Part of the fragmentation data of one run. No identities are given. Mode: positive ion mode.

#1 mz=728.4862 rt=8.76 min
top: 728.485 | low: 699.976 371.239 699.484 621.383 703.450 101.100 661.445 117.092 705.136

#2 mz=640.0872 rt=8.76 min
top: 640.085 | mid: 597.347 481.263 447.295 409.279 585.722 513.313 117.093 448.292 133.085

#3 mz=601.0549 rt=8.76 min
top: 601.055 | high: 447.294 | mid: 313.207 581.375 117.092 331.209 175.134 563.380 166.088 389.253

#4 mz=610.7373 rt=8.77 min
top: 610.735 | mid: 117.091 447.297 553.328 567.346 | low: 331.208 586.033 389.254 437.239 608.723

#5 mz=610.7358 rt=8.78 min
top: 610.734 | mid: 447.293 371.245 608.385 563.378 | low: 608.076 561.364 608.718 389.257 166.090

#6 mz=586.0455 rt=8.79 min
top: 586.044 | mid: 371.236 313.206 447.301 180.106 566.709 551.301 505.335 583.408 117.094

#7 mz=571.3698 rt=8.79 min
top: 571.369 | mid: 389.253 447.295 255.155 552.354 454.778 507.277 108.093 207.127 551.116

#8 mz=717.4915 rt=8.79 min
top: 117.090 563.343 505.301 117.055 389.215 679.422 | high: 447.294 447.256 331.176 621.386

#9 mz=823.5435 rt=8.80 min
top: 823.543 | low: 117.091 233.177 794.536 795.038 503.286 488.321 119.071 795.535 115.078

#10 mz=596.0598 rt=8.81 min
top: 596.057 | mid: 117.091 509.294 593.367 407.227 108.082 393.211 331.206 594.373 505.340

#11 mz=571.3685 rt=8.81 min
top: 571.366 | mid: 117.090 389.256 175.136 99.081 381.719 304.904 551.360 333.162 240.915

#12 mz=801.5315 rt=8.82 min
top: 801.530 | low: 772.544 117.093 773.030 447.290 477.273 233.178 175.134 594.350 799.495

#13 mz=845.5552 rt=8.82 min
top: 845.556 | low: 117.092 157.104 389.256 103.036 507.279 447.293 175.133 820.519 429.288

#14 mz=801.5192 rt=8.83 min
top: 801.518 | low: 117.091 361.178 389.248 773.511 157.117 772.510 233.174 709.425 773.012

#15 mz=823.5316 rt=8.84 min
top: 823.532 | low: 117.092 175.133 389.244 157.117 463.247 331.210 820.524 579.322 186.124

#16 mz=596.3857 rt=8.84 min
top: 596.384 | mid: 581.346 144.078 579.344 389.249 593.346 505.322 563.362 483.782 117.090

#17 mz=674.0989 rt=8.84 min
top: 674.099 | mid: 671.957 671.454 670.948 670.449 614.729 615.064 331.203 363.151 619.404

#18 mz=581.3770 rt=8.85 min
top: 581.373 | mid: 579.354 447.286 563.375 117.088 578.692 505.330 389.247 305.156 291.225

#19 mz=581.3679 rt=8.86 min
top: 581.366 | mid: 579.342 541.331 301.138 421.228 115.077 367.208 505.320 389.246 117.087

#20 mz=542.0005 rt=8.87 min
top: 542.002 | high: 448.284 447.277 419.218 331.201 389.239 79.063 256.256 343.209 311.286

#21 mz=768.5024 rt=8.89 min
top: 433.229 765.998 549.314 665.391 491.267 103.037 157.121 723.431 766.500 765.488

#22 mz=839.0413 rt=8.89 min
top: 839.042 | mid: 837.512 | low: 117.088 505.310 319.162 609.373 115.074 808.535 725.456 389.245

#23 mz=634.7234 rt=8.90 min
top: 634.724 | mid: 389.234 490.299 447.270 615.388 117.088 191.125 563.347 607.379 309.177

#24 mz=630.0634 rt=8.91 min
top: 630.062 | mid: 331.092 628.037 627.372 447.285 627.703 | low: 115.069 343.097 117.087 628.380

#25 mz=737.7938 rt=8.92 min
top: 737.796 | high: 735.968 735.467 | mid: 699.464 699.961 700.950 700.464 679.094 | low: 188.098 144.072

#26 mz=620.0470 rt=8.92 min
top: 620.047 | high: 539.994 | mid: 558.008 389.239 477.975 455.969 616.725 475.982 505.314 331.954

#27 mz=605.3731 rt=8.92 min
top: 605.372 | mid: 319.130 586.031 448.280 432.751 331.194 581.691 371.226 503.302 117.054

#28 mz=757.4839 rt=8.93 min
top: 757.481 | low: 728.476 175.130 117.088 728.976 755.436 729.484 108.085 389.239 447.282

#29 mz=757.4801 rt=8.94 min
top: 757.480 | low: 117.088 728.981 728.482 737.456 389.206 447.251 331.160 175.132 737.798

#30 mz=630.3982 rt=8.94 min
top: 630.396 | mid: 628.378 389.244 627.703 628.633 89.057 | low: 103.039 117.088 505.317 563.361

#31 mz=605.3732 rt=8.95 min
top: 605.370 | mid: 313.188 177.106 89.057 586.024 467.278 435.215 563.359 603.397 117.089

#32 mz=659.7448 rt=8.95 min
top: 659.746 | mid: 373.220 604.723 103.035 313.188 563.353 135.096 505.326 615.727 513.292

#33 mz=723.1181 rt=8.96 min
top: 723.118 | high: 721.468 | mid: 720.456 720.954 664.087 663.752 | low: 133.080 382.219 479.258 676.410

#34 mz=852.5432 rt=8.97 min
top: 852.542 | low: 175.130 186.118 233.169 849.516 99.079 695.411 117.089 115.073 347.159

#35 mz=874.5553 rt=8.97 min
top: 874.556 | low: 187.091 563.375 195.140 206.141 115.073 157.098 117.089 233.171 175.129

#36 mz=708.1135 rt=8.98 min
top: 708.110 | high: 706.454 | mid: 670.438 649.083 670.941 117.088 133.082 609.386 188.100 210.116

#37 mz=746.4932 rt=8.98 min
top: 447.246 117.052 117.088 505.287 563.328 447.284 115.074 737.448 313.194 175.127

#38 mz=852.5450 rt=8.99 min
top: 852.544 | low: 117.088 99.079 215.135 405.198 824.046 389.241 255.153 313.195 505.325

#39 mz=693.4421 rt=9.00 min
top: 693.439 | mid: 634.424 133.083 | low: 634.083 691.437 519.308 691.123 639.395 579.362 397.212

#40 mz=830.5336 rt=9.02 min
top: 830.534 | low: 117.088 175.131 157.124 767.469 419.214 563.366 827.520 447.284 593.339

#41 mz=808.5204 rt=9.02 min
top: 808.520 | low: 447.293 117.089 175.130 433.231 375.190 115.072 389.247 87.042 103.037

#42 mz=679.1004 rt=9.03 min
top: 679.099 | mid: 117.089 | low: 99.077 677.423 676.416 675.912 563.366 541.339 133.085 619.415

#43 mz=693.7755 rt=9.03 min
top: 693.774 | mid: 447.279 389.246 | low: 177.107 653.411 621.406 505.326 563.359 87.041 639.076

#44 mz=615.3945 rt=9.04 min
top: 615.391 | mid: 389.247 331.203 99.081 117.091 366.211 491.280 396.225 418.251 329.236

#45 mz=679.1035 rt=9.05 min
top: 679.101 | mid: 676.422 | low: 166.089 133.087 676.758 525.280 331.203 175.133 553.305 333.193

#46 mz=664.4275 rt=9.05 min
top: 664.426 | mid: 419.253 | low: 411.222 117.090 661.404 661.739 432.260 133.084 115.075 662.074

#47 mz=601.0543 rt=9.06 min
top: 601.053 | mid: 447.283 389.246 425.260 419.215 233.170 563.360 175.127 433.230 117.091

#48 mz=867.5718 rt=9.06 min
top: 867.571 | low: 233.172 551.327 725.449 505.326 447.280 864.547 841.539 175.129 157.154

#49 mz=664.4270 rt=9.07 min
top: 664.425 | mid: 117.091 | low: 661.738 313.191 661.441 115.074 433.263 177.108 447.283 639.400

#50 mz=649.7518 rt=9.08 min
top: 649.749 | mid: 647.390 99.079 | low: 371.240 646.729 391.225 568.313 505.329 115.074 319.164

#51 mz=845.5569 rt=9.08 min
top: 845.557 | low: 117.089 842.245 389.243 175.128 157.098 786.162 842.023 447.275 133.083

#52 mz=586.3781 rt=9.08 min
top: 586.376 | high: 301.150 | mid: 505.323 584.618 389.248 117.089 403.244 447.283 390.249 103.036

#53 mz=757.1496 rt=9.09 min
top: 757.148 | mid: 755.438 728.469 | low: 144.073 713.402 151.085 669.405 565.355 87.043 571.847

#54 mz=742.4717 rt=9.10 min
top: 742.473 | low: 117.089 133.084 144.075 115.075 505.320 740.457 469.287 667.409 670.430

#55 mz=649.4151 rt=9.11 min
top: 649.414 | low: 117.089 175.130 108.080 647.065 389.245 553.315 99.079 447.281 407.179

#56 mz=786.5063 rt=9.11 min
top: 786.507 | low: 742.141 742.797 742.476 117.089 389.209 758.004 447.286 621.411 389.238

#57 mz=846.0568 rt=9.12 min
top: 846.058 | mid: 844.523 | low: 117.089 842.516 842.556 449.264 447.283 623.383 389.248 842.339

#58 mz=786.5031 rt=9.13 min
top: 786.505 | low: 742.465 757.499 117.090 742.803 742.127 727.799 157.118 108.084 758.495

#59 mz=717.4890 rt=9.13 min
top: 389.240 447.285 505.323 563.363 679.445 621.404 | high: 331.205 175.128 713.783 117.089

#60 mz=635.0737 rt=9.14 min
top: 635.072 | mid: 632.385 505.325 632.134 | low: 632.646 133.083 447.283 117.091 621.407 407.223

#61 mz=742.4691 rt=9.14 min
top: 742.469 | mid: 117.088 133.083 433.252 740.468 683.116 | low: 683.431 166.086 391.228 324.173

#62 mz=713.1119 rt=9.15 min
top: 713.110 | low: 133.080 117.086 710.081 505.317 437.222 711.415 447.278 115.071 653.403

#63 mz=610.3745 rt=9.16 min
top: 610.374 | mid: 447.272 505.324 403.239 563.364 391.186 395.236 117.087 449.221 389.240

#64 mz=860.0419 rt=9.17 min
top: 860.044 | low: 117.087 823.526 108.080 806.164 563.361 186.122 651.368 103.036 390.248

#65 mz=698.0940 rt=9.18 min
top: 698.095 | low: 695.408 696.081 695.740 389.229 175.124 433.222 651.401 391.217 353.198

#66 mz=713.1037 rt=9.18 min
top: 713.103 | low: 653.742 117.086 144.069 711.410 447.261 388.228 87.040 449.252 233.163

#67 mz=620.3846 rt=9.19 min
top: 620.383 | mid: 389.229 539.985 | low: 117.086 475.973 477.970 505.308 133.081 175.125 313.183

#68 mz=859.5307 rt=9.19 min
top: 859.530 | low: 805.830 447.272 825.470 157.117 806.144 563.352 157.091 477.252 143.078

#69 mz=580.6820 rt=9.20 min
top: 580.681 | mid: 361.166 447.275 342.708 117.085 554.327 87.040 389.233 303.163 331.158

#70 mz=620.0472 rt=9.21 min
top: 620.046 | mid: 539.983 477.967 389.233 | low: 447.273 421.222 505.306 393.952 455.964 413.963

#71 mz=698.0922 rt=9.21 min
top: 698.091 | mid: 695.738 | low: 695.416 696.065 375.183 644.382 651.379 391.208 99.077 117.085

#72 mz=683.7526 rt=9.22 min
top: 683.750 | low: 680.726 477.282 681.066 177.107 115.070 619.368 419.238 681.402 449.253

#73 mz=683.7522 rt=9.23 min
top: 683.751 | low: 628.722 505.304 680.721 681.393 681.734 563.354 681.055 447.278 115.071

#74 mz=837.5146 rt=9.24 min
top: 837.516 | low: 375.177 175.120 791.479 791.156 447.270 186.120 505.319 666.387 790.812

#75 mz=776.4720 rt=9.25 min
top: 776.470 | low: 117.084 389.231 665.411 505.310 621.390 491.293 607.369 390.230 723.448

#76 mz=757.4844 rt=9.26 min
top: 757.484 | low: 117.085 621.388 389.230 563.349 447.271 99.077 233.161 505.310 177.105

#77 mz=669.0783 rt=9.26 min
top: 669.078 | low: 666.382 503.292 535.320 666.049 622.384 482.289 666.731 593.345 447.269

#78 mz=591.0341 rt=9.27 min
top: 591.030 | mid: 447.267 588.349 117.089 | low: 313.186 563.342 389.232 108.080 587.845 175.123

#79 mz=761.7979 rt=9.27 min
top: 761.798 758.487 757.986 | high: 758.987 | mid: 759.492 759.995 757.483 | low: 115.070 177.104

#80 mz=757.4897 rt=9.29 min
top: 757.490 | low: 389.234 117.086 447.275 621.392 505.315 563.354 233.166 186.117 175.125

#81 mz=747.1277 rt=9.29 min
top: 747.128 | mid: 447.275 505.313 389.236 117.086 679.436 621.394 563.357 175.127 390.245

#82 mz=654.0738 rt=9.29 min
top: 654.073 | low: 117.086 651.389 419.251 652.045 433.260 635.631 87.039 177.107 505.306

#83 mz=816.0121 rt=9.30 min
top: 816.012 | mid: 175.125 | low: 117.087 447.279 737.449 761.798 505.310 786.516 795.489 787.015

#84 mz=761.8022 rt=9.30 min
top: 758.493 757.991 761.803 | high: 758.994 759.494 | mid: 757.484 759.995

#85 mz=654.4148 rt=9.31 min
top: 654.413 | low: 117.088 447.279 389.239 651.392 393.198 650.904 402.242 621.395 651.726

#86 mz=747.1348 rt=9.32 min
top: 747.136 | mid: 447.282 389.240 175.127 505.320 621.400 563.361 117.087 737.478 679.436

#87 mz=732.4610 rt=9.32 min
top: 732.459 | low: 729.439 157.117 673.093 117.087 175.127 133.082 623.383 683.763 166.082

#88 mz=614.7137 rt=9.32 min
top: 614.711 | mid: 157.115 475.268 117.090 505.312 313.187 | low: 590.718 596.045 453.279 389.239

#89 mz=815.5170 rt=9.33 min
top: 815.518 | low: 761.461 447.282 389.238 505.323 747.461 787.022 117.086 761.816 175.125

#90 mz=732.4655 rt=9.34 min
top: 732.466 | low: 505.312 175.128 678.763 117.089 87.044 520.312 498.310 89.056 476.287

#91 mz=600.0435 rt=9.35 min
top: 600.043 | mid: 389.241 419.220 361.176 | low: 580.720 331.207 503.305 535.309 184.887 447.280

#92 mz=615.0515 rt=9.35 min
top: 615.050 | high: 613.380 | mid: 389.240 505.320 419.256 447.276 596.061 463.271 475.282 133.083

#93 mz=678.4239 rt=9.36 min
top: 678.423 | mid: 654.751 654.417 654.077 144.074 | low: 404.226 659.097 389.239 177.110 115.074

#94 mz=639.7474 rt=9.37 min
top: 639.747 | mid: 447.281 | low: 117.089 389.246 505.332 429.274 637.422 367.210 621.406 175.128

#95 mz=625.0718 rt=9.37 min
top: 625.071 | high: 622.018 | mid: 623.022 | low: 539.996 117.088 505.331 389.244 623.365 621.408 477.983

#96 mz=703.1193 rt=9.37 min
top: 703.119 | low: 655.089 377.206 700.762 177.108 435.247 133.084 449.265 700.427 391.223

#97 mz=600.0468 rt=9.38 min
top: 600.044 | mid: 117.088 389.243 133.084 424.261 361.179 482.286 563.362 388.237 103.036

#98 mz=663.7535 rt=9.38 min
top: 663.752 | mid: 639.745 639.412 644.082 447.284 563.361 640.082 | low: 440.256 166.089 505.323

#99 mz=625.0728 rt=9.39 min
top: 625.073 | mid: 622.019 389.243 | low: 623.021 609.374 447.284 115.073 505.323 539.998 622.407

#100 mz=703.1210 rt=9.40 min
top: 703.120 | low: 177.107 700.098 117.089 133.086 609.378 377.208 695.442 700.769 419.260

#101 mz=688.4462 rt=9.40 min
top: 688.444 | low: 685.759 117.089 637.403 535.342 133.084 409.249 685.425 639.742 89.058

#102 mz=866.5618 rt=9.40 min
top: 866.563 | mid: 810.522 | low: 810.848 810.184 233.175 811.186 157.100 186.119 831.054 838.060

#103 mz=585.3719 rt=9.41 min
top: 585.371 | mid: 447.291 566.364 184.886 360.221 563.325 117.088 433.235 447.771 583.385

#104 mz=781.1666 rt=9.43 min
top: 781.167 | mid: 447.286 | low: 563.366 389.241 621.413 117.089 144.076 505.321 175.130 679.449

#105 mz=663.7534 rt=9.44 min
top: 663.752 | high: 661.416 | mid: 661.163 661.930 644.080 610.383 519.812 395.250 381.231 117.090

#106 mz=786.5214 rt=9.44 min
top: 786.522 | low: 447.284 505.322 563.363 389.243 766.482 117.089 766.150 737.484 766.816

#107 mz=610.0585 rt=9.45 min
top: 610.057 | low: 447.283 389.244 505.325 439.273 117.087 380.238 313.195 175.128 391.220

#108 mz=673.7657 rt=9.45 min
top: 673.764 | low: 672.159 671.919 117.088 461.282 347.192 89.060 671.410 313.187 621.411

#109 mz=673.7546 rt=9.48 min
top: 673.754 | low: 447.274 117.087 505.310 133.083 103.034 349.167 115.070 331.191 672.154

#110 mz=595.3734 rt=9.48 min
top: 595.373 | low: 389.235 447.275 489.288 505.319 496.305 591.848 563.355 579.341 561.331

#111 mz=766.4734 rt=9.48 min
top: 766.474 | low: 157.117 117.087 175.125 712.106 108.079 233.163 706.780 763.790 115.072

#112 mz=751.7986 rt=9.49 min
top: 751.800 | low: 144.069 177.106 749.443 703.099 681.407 477.296 89.057 507.303 749.106

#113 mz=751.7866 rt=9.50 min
top: 751.787 | low: 391.207 117.082 389.215 133.078 697.405 475.280 695.415 221.123 749.783

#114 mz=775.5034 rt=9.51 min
top: 751.781 117.084 563.341 389.230 447.268 505.306 621.383 752.120 679.421 157.113

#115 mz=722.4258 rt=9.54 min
top: 722.426 | low: 719.403 720.068 673.728 719.728 233.158 117.081 720.421 447.253 674.063

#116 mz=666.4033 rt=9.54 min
top: 447.255 644.719 644.043 476.257 117.082 389.217 418.221 563.329 233.156 360.185

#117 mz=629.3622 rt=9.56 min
top: 629.359 | mid: 627.846 | low: 117.080 447.249 505.292 391.188 463.244 435.213 115.065 175.116

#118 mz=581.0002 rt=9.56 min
top: 580.999 | mid: 579.295 419.220 313.165 463.244 331.178 | low: 117.080 400.718 343.172 389.211

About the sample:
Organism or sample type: Mus musculus
MS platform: maXis
Study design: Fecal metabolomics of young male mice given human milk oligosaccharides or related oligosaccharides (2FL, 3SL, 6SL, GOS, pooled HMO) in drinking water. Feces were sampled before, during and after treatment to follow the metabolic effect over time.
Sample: treatment: 2FL in drinking water; time: day of treatment: d4; material: feces; method: C18 reverse phase, positive ESI LC-MS/MS; treatment stage: Treatment
